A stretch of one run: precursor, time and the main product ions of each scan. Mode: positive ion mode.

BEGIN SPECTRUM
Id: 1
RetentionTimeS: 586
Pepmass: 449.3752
431.360 = 33
231.140 = 43
217.125 = 56
205.124 = 432
203.109 = 56
192.112 = 57
191.106 = 546
191.074 = 38
189.089 = 76
177.090 = 405
175.112 = 42
166.097 = 72
165.091 = 339
164.082 = 92
152.079 = 139
151.076 = 1000
123.080 = 50
95.085 = 52
END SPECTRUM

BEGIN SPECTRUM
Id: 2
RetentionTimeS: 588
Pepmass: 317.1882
270.119 = 460
257.103 = 777
255.087 = 412
249.076 = 471
245.112 = 598
231.091 = 460
229.073 = 777
203.059 = 1000
201.068 = 423
177.029 = 418
156.018 = 418
149.049 = 407
146.992 = 815
132.088 = 502
110.971 = 661
109.096 = 497
95.084 = 640
91.052 = 608
END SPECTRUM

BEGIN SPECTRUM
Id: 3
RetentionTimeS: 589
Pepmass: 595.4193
358.207 = 68
337.198 = 25
336.193 = 193
335.189 = 952
319.193 = 31
318.181 = 210
317.177 = 1000
315.216 = 23
END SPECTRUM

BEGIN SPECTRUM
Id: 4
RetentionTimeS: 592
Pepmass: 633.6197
335.191 = 160
317.179 = 134
299.293 = 247
282.280 = 120
281.284 = 529
264.277 = 128
263.273 = 397
207.213 = 110
193.196 = 114
151.150 = 142
137.132 = 312
123.117 = 352
112.118 = 138
111.116 = 324
109.099 = 823
97.101 = 397
95.084 = 1000
81.069 = 155
END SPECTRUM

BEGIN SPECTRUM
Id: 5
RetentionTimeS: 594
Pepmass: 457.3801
249.187 = 118
231.211 = 78
217.194 = 81
205.190 = 80
204.180 = 124
203.178 = 1000
192.181 = 144
191.177 = 613
189.162 = 335
175.147 = 82
163.150 = 146
153.091 = 101
147.116 = 100
135.114 = 128
133.100 = 83
121.101 = 159
109.100 = 101
107.085 = 97
END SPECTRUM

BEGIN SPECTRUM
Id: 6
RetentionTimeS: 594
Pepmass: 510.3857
370.358 = 217
369.351 = 1000
259.243 = 236
243.209 = 176
233.223 = 172
215.176 = 288
189.166 = 167
175.147 = 314
163.147 = 177
161.134 = 485
149.132 = 229
147.115 = 719
142.024 = 669
135.116 = 298
123.116 = 191
121.101 = 190
109.098 = 316
95.085 = 232
END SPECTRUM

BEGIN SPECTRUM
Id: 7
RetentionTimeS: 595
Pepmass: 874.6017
856.553 = 29
519.252 = 26
482.290 = 32
466.279 = 91
465.285 = 278
464.282 = 1000
368.185 = 34
358.275 = 48
357.278 = 83
339.269 = 106
335.197 = 33
321.261 = 47
211.152 = 24
208.064 = 60
201.165 = 60
175.149 = 44
161.134 = 33
147.118 = 32
END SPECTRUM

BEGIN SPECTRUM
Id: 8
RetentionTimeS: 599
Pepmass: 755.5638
404.283 = 86
403.281 = 544
402.265 = 27
401.264 = 35
377.246 = 41
376.309 = 28
376.256 = 244
375.306 = 96
375.250 = 1000
374.303 = 419
335.187 = 21
184.074 = 38
165.093 = 33
END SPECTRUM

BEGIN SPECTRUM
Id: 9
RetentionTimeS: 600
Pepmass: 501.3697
499.376 = 1000
499.342 = 554
393.980 = 198
243.085 = 209
208.907 = 217
204.015 = 217
177.013 = 214
107.051 = 222
END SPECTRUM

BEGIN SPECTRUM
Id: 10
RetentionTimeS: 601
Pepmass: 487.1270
485.359 = 1000
485.111 = 299
485.063 = 27
485.037 = 24
484.344 = 35
356.332 = 23
321.279 = 40
227.052 = 20
203.109 = 32
175.126 = 24
173.117 = 27
END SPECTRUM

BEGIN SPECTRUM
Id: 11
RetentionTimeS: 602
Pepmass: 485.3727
483.376 = 216
483.340 = 356
464.362 = 288
324.072 = 204
323.274 = 269
321.282 = 1000
302.051 = 214
301.065 = 206
227.040 = 229
226.047 = 296
225.045 = 443
203.110 = 214
187.039 = 261
165.093 = 386
165.072 = 276
151.068 = 298
114.090 = 212
104.049 = 206
END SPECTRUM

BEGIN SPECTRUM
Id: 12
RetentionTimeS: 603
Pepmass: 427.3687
410.303 = 50
245.154 = 58
231.138 = 107
217.123 = 186
205.123 = 47
204.110 = 150
203.106 = 805
191.105 = 123
189.090 = 338
179.105 = 78
177.090 = 149
175.112 = 63
166.091 = 108
165.091 = 1000
151.072 = 88
137.096 = 51
123.112 = 43
121.098 = 47
END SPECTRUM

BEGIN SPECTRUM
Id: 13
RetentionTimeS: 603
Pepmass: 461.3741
444.357 = 135
299.061 = 493
285.007 = 92
229.123 = 126
226.041 = 84
225.043 = 521
223.063 = 244
217.120 = 85
205.122 = 123
204.109 = 166
203.106 = 1000
191.105 = 193
191.068 = 103
179.070 = 115
166.096 = 133
165.090 = 959
164.083 = 133
149.096 = 160
END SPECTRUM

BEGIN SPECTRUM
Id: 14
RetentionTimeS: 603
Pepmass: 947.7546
487.362 = 54
486.363 = 276
485.358 = 1000
485.281 = 31
484.354 = 344
321.282 = 24
END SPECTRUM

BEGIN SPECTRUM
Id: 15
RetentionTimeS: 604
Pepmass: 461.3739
444.358 = 98
357.211 = 158
300.066 = 143
299.064 = 303
231.142 = 154
229.127 = 310
225.040 = 376
224.061 = 118
217.120 = 111
204.113 = 186
203.138 = 114
203.108 = 741
179.068 = 220
166.097 = 141
165.091 = 1000
164.083 = 138
149.095 = 211
135.081 = 102
END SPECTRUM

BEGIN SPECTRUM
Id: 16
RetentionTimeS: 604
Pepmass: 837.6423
487.355 = 44
486.360 = 231
485.357 = 1000
484.356 = 278
482.366 = 30
376.265 = 31
375.247 = 228
375.189 = 35
322.281 = 30
304.998 = 26
269.176 = 26
267.159 = 32
END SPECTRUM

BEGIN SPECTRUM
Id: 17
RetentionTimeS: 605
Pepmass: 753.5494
403.276 = 90
402.270 = 239
401.267 = 1000
401.193 = 25
376.252 = 244
375.249 = 954
375.196 = 49
125.022 = 30
END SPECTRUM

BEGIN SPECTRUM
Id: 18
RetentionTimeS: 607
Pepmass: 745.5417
395.264 = 33
394.262 = 237
393.261 = 883
377.255 = 20
376.252 = 212
375.250 = 1000
333.236 = 35
125.021 = 26
END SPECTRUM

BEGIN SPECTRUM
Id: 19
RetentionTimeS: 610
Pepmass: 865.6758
487.365 = 58
486.362 = 324
485.358 = 1000
484.348 = 268
483.344 = 97
404.283 = 78
403.280 = 403
322.283 = 33
321.278 = 46
227.104 = 37
END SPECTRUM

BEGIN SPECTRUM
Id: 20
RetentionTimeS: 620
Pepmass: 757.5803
403.272 = 31
402.268 = 268
401.265 = 1000
380.283 = 53
379.282 = 230
END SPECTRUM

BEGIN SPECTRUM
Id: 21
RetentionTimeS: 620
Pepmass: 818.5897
443.306 = 26
442.294 = 59
441.292 = 296
440.288 = 1000
440.196 = 23
439.281 = 44
402.265 = 62
401.265 = 344
365.295 = 24
277.214 = 68
END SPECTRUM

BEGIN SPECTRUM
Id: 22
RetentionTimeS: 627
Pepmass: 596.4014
435.203 = 383
373.182 = 525
347.189 = 227
335.170 = 362
334.175 = 317
333.172 = 869
319.262 = 252
301.252 = 1000
223.063 = 220
219.211 = 218
209.044 = 244
205.159 = 247
199.025 = 232
187.025 = 272
183.032 = 270
173.012 = 221
113.058 = 622
95.047 = 227
END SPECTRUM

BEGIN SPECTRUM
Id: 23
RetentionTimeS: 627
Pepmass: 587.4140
417.231 = 322
399.222 = 353
398.756 = 132
398.256 = 388
376.222 = 168
375.219 = 867
361.203 = 149
357.209 = 293
333.211 = 180
301.252 = 86
219.018 = 284
218.124 = 848
209.119 = 1000
191.020 = 116
119.084 = 94
113.058 = 373
109.099 = 114
98.974 = 145
END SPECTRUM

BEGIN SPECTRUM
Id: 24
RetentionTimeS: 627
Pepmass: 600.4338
352.239 = 593
303.192 = 420
286.192 = 262
237.150 = 294
233.152 = 353
221.153 = 1000
209.130 = 287
203.142 = 382
197.133 = 334
185.131 = 336
171.118 = 307
167.105 = 278
165.090 = 675
159.115 = 353
157.100 = 362
145.100 = 419
133.099 = 282
119.084 = 281
END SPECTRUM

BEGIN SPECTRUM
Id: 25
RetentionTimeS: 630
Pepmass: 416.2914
331.212 = 125
292.152 = 93
264.124 = 156
250.109 = 153
232.095 = 211
222.074 = 136
218.081 = 162
204.063 = 171
191.110 = 106
180.032 = 121
154.048 = 386
152.034 = 599
151.074 = 160
136.038 = 1000
134.021 = 120
109.098 = 122
108.044 = 100
95.084 = 105
END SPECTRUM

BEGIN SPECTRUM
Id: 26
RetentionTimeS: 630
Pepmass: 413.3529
246.111 = 231
232.100 = 182
222.076 = 193
218.085 = 168
205.115 = 199
191.105 = 598
177.091 = 333
165.090 = 382
154.048 = 237
152.078 = 136
152.033 = 508
151.074 = 1000
136.038 = 898
119.086 = 134
110.061 = 145
109.100 = 127
108.041 = 198
95.083 = 114
END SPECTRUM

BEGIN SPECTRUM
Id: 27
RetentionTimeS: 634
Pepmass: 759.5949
407.307 = 34
406.299 = 176
405.296 = 818
402.264 = 23
401.265 = 42
379.274 = 43
378.268 = 242
377.264 = 1000
184.072 = 22
END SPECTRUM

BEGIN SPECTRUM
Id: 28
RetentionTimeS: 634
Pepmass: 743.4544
581.373 = 110
520.299 = 418
519.288 = 1000
466.214 = 141
465.206 = 674
465.151 = 83
416.189 = 102
405.294 = 378
378.265 = 81
373.212 = 88
336.266 = 100
335.252 = 180
277.058 = 105
247.127 = 139
243.080 = 169
174.133 = 107
129.073 = 94
109.025 = 102
END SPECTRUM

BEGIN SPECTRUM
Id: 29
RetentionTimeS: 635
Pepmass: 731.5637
406.304 = 21
405.293 = 101
379.272 = 43
378.268 = 214
377.263 = 1000
349.266 = 31
END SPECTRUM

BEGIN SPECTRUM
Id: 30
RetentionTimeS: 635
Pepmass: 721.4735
542.396 = 163
541.388 = 731
377.267 = 98
336.260 = 246
335.255 = 1000
282.175 = 173
281.172 = 566
261.221 = 220
207.136 = 441
171.112 = 211
161.128 = 136
147.117 = 287
145.098 = 83
135.119 = 81
133.097 = 93
121.099 = 87
95.086 = 89
93.068 = 100
END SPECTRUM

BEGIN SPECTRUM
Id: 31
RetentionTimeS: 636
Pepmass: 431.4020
203.141 = 34
190.130 = 84
189.126 = 309
175.110 = 73
174.107 = 35
150.098 = 146
149.095 = 1000
121.097 = 37
END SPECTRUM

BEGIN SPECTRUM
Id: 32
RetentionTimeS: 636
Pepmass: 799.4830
550.263 = 173
549.256 = 360
492.274 = 642
491.264 = 1000
472.387 = 368
471.383 = 192
469.284 = 127
441.246 = 147
385.154 = 148
377.260 = 235
339.218 = 216
331.188 = 173
291.219 = 140
227.165 = 169
220.058 = 126
202.961 = 129
END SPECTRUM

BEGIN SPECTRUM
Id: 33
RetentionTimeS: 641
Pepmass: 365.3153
296.332 = 99
189.163 = 101
175.149 = 160
161.130 = 171
149.130 = 268
147.116 = 276
135.114 = 341
133.099 = 406
123.115 = 147
121.100 = 731
119.084 = 313
109.100 = 690
107.084 = 804
105.068 = 540
95.084 = 1000
93.068 = 559
91.053 = 412
81.070 = 180
END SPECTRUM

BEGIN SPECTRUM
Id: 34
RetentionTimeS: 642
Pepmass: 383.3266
287.274 = 121
189.162 = 112
175.147 = 285
161.131 = 240
149.132 = 275
147.115 = 332
135.115 = 576
133.100 = 479
123.115 = 123
121.099 = 1000
119.084 = 332
109.100 = 569
107.084 = 748
105.068 = 410
95.084 = 896
93.069 = 642
91.053 = 413
81.069 = 210
END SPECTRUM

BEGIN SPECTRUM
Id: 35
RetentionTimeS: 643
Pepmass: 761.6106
407.303 = 34
406.299 = 257
405.296 = 1000
380.284 = 107
379.280 = 418
378.266 = 43
377.265 = 175
END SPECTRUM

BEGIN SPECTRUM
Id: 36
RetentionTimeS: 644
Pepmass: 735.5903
380.283 = 92
379.280 = 476
378.269 = 343
377.264 = 1000
END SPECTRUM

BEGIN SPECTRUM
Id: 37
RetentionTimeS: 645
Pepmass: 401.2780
397.965 = 380
393.969 = 584
337.201 = 748
319.179 = 364
317.200 = 352
313.949 = 332
200.152 = 344
149.131 = 452
148.957 = 636
137.061 = 348
133.971 = 756
117.959 = 396
116.973 = 352
115.963 = 1000
113.054 = 512
109.099 = 412
109.065 = 556
95.084 = 504
END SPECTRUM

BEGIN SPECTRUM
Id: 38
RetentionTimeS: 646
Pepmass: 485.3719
483.378 = 68
483.340 = 57
323.284 = 30
322.278 = 139
321.275 = 1000
319.258 = 20
186.061 = 24
END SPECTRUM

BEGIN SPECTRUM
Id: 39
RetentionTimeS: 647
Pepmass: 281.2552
263.237 = 185
175.150 = 299
161.131 = 479
147.116 = 663
135.115 = 313
133.099 = 952
123.117 = 223
121.099 = 613
119.085 = 640
109.098 = 770
107.084 = 660
106.070 = 178
105.068 = 759
97.099 = 293
95.084 = 1000
93.067 = 311
91.053 = 426
81.068 = 206
END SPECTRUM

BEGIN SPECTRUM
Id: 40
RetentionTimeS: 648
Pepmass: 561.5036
263.236 = 758
245.225 = 1000
189.163 = 341
179.142 = 319
161.131 = 508
149.131 = 402
147.116 = 527
137.131 = 287
135.115 = 338
133.100 = 502
123.115 = 350
121.099 = 320
119.084 = 324
111.116 = 292
109.099 = 585
107.083 = 318
97.099 = 321
95.084 = 514
END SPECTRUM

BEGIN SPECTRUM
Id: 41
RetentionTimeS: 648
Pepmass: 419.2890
417.306 = 229
416.311 = 422
359.254 = 1000
348.169 = 233
335.192 = 231
333.181 = 400
273.219 = 255
256.214 = 328
226.918 = 229
217.047 = 209
211.926 = 321
175.148 = 231
161.096 = 211
159.114 = 251
152.033 = 275
140.893 = 242
108.046 = 251
93.065 = 279
END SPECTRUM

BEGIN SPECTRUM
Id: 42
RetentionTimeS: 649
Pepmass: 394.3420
339.216 = 79
165.126 = 84
163.145 = 98
161.129 = 80
147.117 = 95
135.118 = 142
133.101 = 319
132.100 = 1000
123.117 = 159
121.100 = 248
119.084 = 148
109.099 = 221
107.081 = 109
105.070 = 126
97.100 = 96
95.083 = 308
93.067 = 165
86.094 = 566
END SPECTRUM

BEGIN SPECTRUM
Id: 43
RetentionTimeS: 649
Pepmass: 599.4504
360.218 = 25
355.213 = 81
352.239 = 43
339.205 = 23
338.206 = 182
337.203 = 1000
320.201 = 38
319.193 = 194
303.191 = 26
237.154 = 30
233.150 = 34
221.153 = 69
203.141 = 31
197.130 = 23
185.131 = 29
171.114 = 22
165.090 = 34
157.101 = 39
END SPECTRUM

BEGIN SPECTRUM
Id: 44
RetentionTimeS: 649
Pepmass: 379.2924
339.227 = 511
337.202 = 695
333.142 = 572
201.008 = 424
191.001 = 515
187.006 = 677
176.979 = 563
175.989 = 450
174.989 = 1000
172.988 = 555
170.998 = 533
169.013 = 489
167.009 = 441
157.011 = 577
149.033 = 419
142.998 = 419
129.053 = 511
105.069 = 695
END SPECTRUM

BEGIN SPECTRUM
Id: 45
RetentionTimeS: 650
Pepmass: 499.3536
497.330 = 1000
481.335 = 869
308.148 = 389
245.222 = 697
203.178 = 380
181.086 = 349
145.102 = 543
140.072 = 973
135.115 = 416
126.058 = 367
END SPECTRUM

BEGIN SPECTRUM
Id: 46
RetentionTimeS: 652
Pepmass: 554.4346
413.251 = 104
395.248 = 92
377.272 = 107
376.275 = 209
357.229 = 220
340.221 = 256
339.288 = 141
339.220 = 1000
335.218 = 67
321.210 = 122
244.152 = 109
223.049 = 353
191.021 = 68
167.017 = 157
135.113 = 69
121.099 = 142
97.100 = 72
95.086 = 197
END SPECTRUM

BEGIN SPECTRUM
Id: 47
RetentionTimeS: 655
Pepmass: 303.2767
159.115 = 296
147.116 = 234
145.099 = 567
133.099 = 416
131.083 = 777
123.079 = 279
121.099 = 404
121.062 = 268
119.083 = 617
117.069 = 425
109.100 = 304
107.084 = 453
105.068 = 886
95.084 = 547
95.047 = 234
93.067 = 420
91.052 = 1000
81.031 = 416
END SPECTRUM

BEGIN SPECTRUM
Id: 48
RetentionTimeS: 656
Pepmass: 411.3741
203.179 = 979
201.162 = 642
191.176 = 616
189.163 = 825
177.163 = 520
175.147 = 1000
163.146 = 400
161.130 = 678
149.131 = 417
147.116 = 551
135.115 = 691
133.100 = 573
123.115 = 366
121.099 = 378
119.084 = 412
109.100 = 792
107.084 = 487
95.083 = 352
END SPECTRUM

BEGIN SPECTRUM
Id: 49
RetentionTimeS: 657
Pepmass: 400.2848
377.240 = 675
361.223 = 245
360.223 = 247
359.223 = 1000
335.222 = 398
303.266 = 211
198.125 = 208
173.128 = 325
159.118 = 326
145.101 = 377
137.097 = 303
123.113 = 238
116.986 = 252
111.115 = 206
109.095 = 214
107.082 = 218
98.971 = 291
95.084 = 379
END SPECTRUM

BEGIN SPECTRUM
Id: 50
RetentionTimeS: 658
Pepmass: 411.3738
203.179 = 1000
201.163 = 406
191.179 = 587
189.162 = 746
187.148 = 371
177.163 = 485
175.147 = 723
173.131 = 349
161.131 = 553
149.130 = 344
147.114 = 537
135.115 = 518
133.099 = 525
121.099 = 662
119.084 = 339
109.098 = 538
107.084 = 323
95.083 = 433
END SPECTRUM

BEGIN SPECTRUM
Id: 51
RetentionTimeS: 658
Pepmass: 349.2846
345.211 = 27
270.102 = 33
189.009 = 24
180.143 = 171
179.142 = 1000
159.109 = 25
135.085 = 25
124.083 = 33
123.082 = 67
122.070 = 45
121.067 = 25
119.084 = 29
95.083 = 33
END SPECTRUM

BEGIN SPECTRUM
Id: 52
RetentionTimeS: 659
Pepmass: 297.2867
265.250 = 214
247.240 = 271
191.178 = 174
177.164 = 201
163.147 = 334
149.131 = 608
139.110 = 168
136.120 = 167
135.115 = 1000
121.099 = 871
111.079 = 337
109.099 = 506
107.083 = 837
97.100 = 210
97.064 = 425
95.084 = 658
93.069 = 553
91.052 = 175
END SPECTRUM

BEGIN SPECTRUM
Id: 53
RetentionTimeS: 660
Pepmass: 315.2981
265.248 = 465
247.238 = 538
191.180 = 195
177.163 = 286
163.148 = 341
149.131 = 765
139.109 = 283
136.119 = 189
135.115 = 813
123.113 = 161
121.099 = 1000
111.080 = 220
109.098 = 530
107.084 = 780
97.099 = 332
97.063 = 346
95.085 = 520
93.070 = 461
END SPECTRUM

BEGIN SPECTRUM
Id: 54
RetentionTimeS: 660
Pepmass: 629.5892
298.281 = 204
297.277 = 1000
266.255 = 180
265.251 = 896
248.244 = 194
247.240 = 810
195.173 = 56
191.178 = 92
181.158 = 55
177.163 = 94
165.161 = 55
163.147 = 101
153.126 = 58
149.131 = 162
139.109 = 59
135.115 = 132
121.100 = 105
111.115 = 63
END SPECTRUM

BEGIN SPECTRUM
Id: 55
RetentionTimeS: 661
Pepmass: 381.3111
321.280 = 408
285.259 = 792
187.149 = 524
173.132 = 326
161.128 = 318
159.114 = 494
147.115 = 456
145.099 = 629
135.116 = 479
133.099 = 455
131.084 = 630
121.099 = 1000
113.058 = 376
109.099 = 521
107.085 = 354
105.069 = 351
95.085 = 556
93.069 = 395
END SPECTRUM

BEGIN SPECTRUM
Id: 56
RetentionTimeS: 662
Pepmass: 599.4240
439.215 = 228
438.224 = 209
437.218 = 498
395.207 = 153
375.198 = 239
374.203 = 147
349.203 = 127
335.185 = 127
322.279 = 188
321.278 = 1000
303.267 = 472
283.045 = 208
269.031 = 132
237.079 = 121
201.040 = 134
199.024 = 132
187.025 = 175
183.030 = 135
END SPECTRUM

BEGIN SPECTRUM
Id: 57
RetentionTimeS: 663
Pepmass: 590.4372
419.244 = 234
402.236 = 140
401.234 = 450
400.773 = 118
400.271 = 281
378.236 = 215
377.233 = 1000
360.229 = 225
359.223 = 784
335.223 = 168
321.277 = 322
303.263 = 94
219.131 = 408
219.016 = 114
210.126 = 789
198.124 = 110
189.119 = 115
98.972 = 138
END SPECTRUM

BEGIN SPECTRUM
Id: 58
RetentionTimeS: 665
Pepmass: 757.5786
405.287 = 33
404.284 = 209
403.280 = 1000
378.266 = 32
377.262 = 233
184.072 = 41
END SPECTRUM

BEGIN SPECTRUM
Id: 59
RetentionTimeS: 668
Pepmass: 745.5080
584.438 = 308
583.430 = 1000
565.420 = 163
333.240 = 571
308.231 = 222
307.224 = 989
260.207 = 213
259.204 = 985
241.193 = 342
215.179 = 198
175.146 = 194
161.131 = 341
159.113 = 182
157.102 = 156
147.115 = 172
145.100 = 173
133.100 = 253
131.084 = 176
END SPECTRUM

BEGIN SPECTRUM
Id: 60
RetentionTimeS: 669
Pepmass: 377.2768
337.200 = 110
321.209 = 64
319.188 = 100
295.260 = 393
293.095 = 83
277.254 = 99
237.219 = 76
230.042 = 60
229.037 = 71
211.022 = 61
190.994 = 67
188.998 = 97
170.994 = 88
167.030 = 61
151.123 = 58
125.021 = 190
114.964 = 89
113.058 = 1000
END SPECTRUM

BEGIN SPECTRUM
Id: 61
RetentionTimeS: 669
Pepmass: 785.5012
536.284 = 120
535.280 = 326
492.267 = 169
491.257 = 694
430.259 = 103
429.258 = 204
404.283 = 122
403.275 = 152
394.238 = 165
393.220 = 221
377.259 = 177
369.226 = 320
351.218 = 287
277.250 = 133
185.078 = 72
184.071 = 1000
184.040 = 108
106.075 = 72
END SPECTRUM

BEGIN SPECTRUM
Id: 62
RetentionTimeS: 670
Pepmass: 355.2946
296.264 = 22
295.262 = 160
278.255 = 89
277.252 = 344
114.062 = 60
113.058 = 1000
109.064 = 25
105.068 = 40
96.053 = 43
95.082 = 24
95.047 = 577
91.055 = 35
END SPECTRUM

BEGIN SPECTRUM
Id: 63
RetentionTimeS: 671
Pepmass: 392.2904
375.268 = 27
374.263 = 105
351.218 = 30
348.281 = 36
290.168 = 26
262.140 = 39
239.231 = 38
234.109 = 38
220.092 = 34
164.034 = 21
154.050 = 77
138.051 = 26
137.039 = 55
136.038 = 1000
110.057 = 111
109.098 = 31
108.044 = 164
95.086 = 39
END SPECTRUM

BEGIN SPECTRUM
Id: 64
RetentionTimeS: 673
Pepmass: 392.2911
375.273 = 28
374.266 = 115
348.287 = 49
239.237 = 30
234.112 = 24
206.082 = 27
164.032 = 32
154.048 = 93
138.054 = 36
137.040 = 62
136.037 = 1000
110.058 = 87
109.100 = 31
108.043 = 165
95.083 = 47
END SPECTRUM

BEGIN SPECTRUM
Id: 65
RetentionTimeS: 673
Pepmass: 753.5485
751.551 = 23
403.282 = 76
403.242 = 25
400.251 = 174
399.248 = 928
399.154 = 21
396.268 = 34
379.268 = 26
378.267 = 227
377.264 = 1000
125.020 = 31
END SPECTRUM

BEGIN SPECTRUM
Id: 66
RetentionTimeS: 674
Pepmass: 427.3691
409.345 = 414
215.178 = 560
203.178 = 365
201.162 = 1000
189.162 = 934
187.146 = 451
177.163 = 399
175.147 = 590
173.129 = 350
163.145 = 281
161.132 = 366
159.115 = 359
149.132 = 253
147.115 = 377
133.099 = 376
121.099 = 265
119.084 = 375
95.084 = 203
END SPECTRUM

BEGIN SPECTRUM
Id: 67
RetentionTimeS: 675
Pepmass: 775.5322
773.544 = 36
712.332 = 35
404.282 = 86
403.281 = 600
401.258 = 90
400.253 = 198
399.247 = 1000
395.278 = 232
392.277 = 96
338.275 = 40
322.053 = 43
311.202 = 37
308.047 = 36
307.224 = 41
184.074 = 48
133.098 = 41
123.116 = 43
120.085 = 35
END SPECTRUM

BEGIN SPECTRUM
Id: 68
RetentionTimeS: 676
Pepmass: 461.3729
427.357 = 30
219.134 = 24
205.120 = 65
203.104 = 35
177.088 = 22
165.090 = 200
164.083 = 22
150.098 = 153
149.095 = 1000
END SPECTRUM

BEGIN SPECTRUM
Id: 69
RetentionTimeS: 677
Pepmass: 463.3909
427.353 = 136
231.135 = 111
219.135 = 89
206.126 = 49
205.121 = 302
203.145 = 60
203.105 = 108
191.105 = 160
189.125 = 43
189.089 = 61
187.109 = 61
177.091 = 132
175.111 = 46
166.092 = 144
165.090 = 1000
163.111 = 87
150.099 = 74
149.094 = 476
END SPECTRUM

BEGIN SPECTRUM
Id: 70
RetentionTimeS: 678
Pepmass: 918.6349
882.573 = 43
865.566 = 34
864.567 = 34
847.552 = 46
526.313 = 49
509.313 = 66
508.307 = 130
492.296 = 74
491.296 = 332
490.291 = 1000
485.352 = 56
380.189 = 36
357.279 = 64
338.257 = 59
337.250 = 284
319.242 = 70
236.086 = 33
209.132 = 35
END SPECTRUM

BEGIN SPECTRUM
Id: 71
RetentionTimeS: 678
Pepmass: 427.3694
231.135 = 46
219.136 = 56
206.121 = 36
205.120 = 216
203.105 = 79
201.127 = 36
191.106 = 187
190.096 = 38
189.126 = 37
189.089 = 55
177.089 = 176
175.110 = 69
166.093 = 101
165.089 = 1000
163.110 = 106
149.094 = 135
137.094 = 75
135.079 = 38
END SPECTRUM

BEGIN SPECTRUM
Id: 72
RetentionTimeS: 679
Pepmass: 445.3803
427.354 = 46
231.138 = 79
219.139 = 71
217.123 = 48
205.121 = 308
203.144 = 60
203.106 = 178
191.105 = 224
189.128 = 71
189.089 = 49
187.110 = 46
177.090 = 168
175.110 = 57
166.093 = 101
165.090 = 1000
163.112 = 111
149.095 = 191
137.094 = 70
END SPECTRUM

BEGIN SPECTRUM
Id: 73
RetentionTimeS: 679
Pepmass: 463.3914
428.360 = 44
427.355 = 127
233.152 = 42
231.136 = 88
219.136 = 106
217.120 = 44
205.121 = 272
203.142 = 42
203.106 = 132
191.105 = 174
189.126 = 43
189.090 = 46
177.090 = 168
175.110 = 52
166.093 = 105
165.090 = 1000
163.110 = 104
149.095 = 132
END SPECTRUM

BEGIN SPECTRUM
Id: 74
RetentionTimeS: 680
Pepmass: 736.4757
429.380 = 21
428.362 = 58
310.089 = 61
309.092 = 103
308.089 = 1000
291.067 = 56
245.059 = 50
234.063 = 43
233.058 = 255
189.030 = 33
187.053 = 25
181.042 = 31
180.050 = 32
179.047 = 668
166.092 = 87
165.089 = 617
162.020 = 222
130.050 = 28
END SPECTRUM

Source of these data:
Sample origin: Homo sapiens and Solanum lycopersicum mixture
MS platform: maXis
Study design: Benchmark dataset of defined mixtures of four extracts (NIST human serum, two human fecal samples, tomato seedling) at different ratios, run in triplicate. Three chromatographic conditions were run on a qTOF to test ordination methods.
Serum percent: 20
Material: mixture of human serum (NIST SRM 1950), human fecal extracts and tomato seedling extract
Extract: 70/30 methanol/water, SPE Oasis HLB
Title: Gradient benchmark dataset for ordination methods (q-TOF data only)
